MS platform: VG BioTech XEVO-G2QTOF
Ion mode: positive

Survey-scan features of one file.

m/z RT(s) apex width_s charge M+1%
125.113 672 7.2e1 6 - -
124.110 687 2.0e2 7 - -
224.164 688 3.9e2 7 - -
142.122 705 2.7e2 3 - -
111.078 706 3.7e1 5 - -
142.120 707 1.8e2 4 - -
124.111 714 1.6e2 3 - -
142.122 727 1.7e2 9 - -
142.123 735 2.1e2 6 - -
142.120 742 1.9e2 6 - -
142.121 747 1.7e2 9 - -
103.954 754 1.0e2 6 - -
97.969 799 1.3e2 5 - -
117.936 800 2.4e1 3 - -
97.974 803 4.8e1 4 - -
96.959 804 7.2e1 3 - -
141.961 804 7.3e1 5 - -
97.967 805 1.3e2 7 - -
97.969 809 1.3e2 4 - -
97.965 811 6.2e1 4 - -
97.969 816 2.2e2 3 - -
97.964 827 3.6e1 3 - -
97.971 828 5.4e1 3 - -
141.960 828 1.3e2 5 - -
141.955 831 1.1e2 4 - -
97.968 835 1.8e2 7 - -
97.969 839 1.4e2 5 - -
141.959 842 1.0e2 6 - -
97.965 842 6.4e1 5 - -
97.970 847 9.2e1 3 - -
141.958 852 1.2e2 4 - -
97.971 853 7.4e1 4 - -
141.961 856 4.6e1 4 - -
141.955 859 5.7e1 4 - -
97.967 863 7.3e1 4 - -
97.971 867 8.6e1 4 - -
97.966 872 1.1e2 5 - -
141.959 872 4.0e1 2 - -
141.958 875 7.9e1 3 - -
141.960 881 6.0e1 2 - -
96.959 883 2.0e1 2 - -
97.966 892 7.7e1 2 - -
141.957 892 6.6e1 4 - -
97.969 893 9.7e1 2 - -
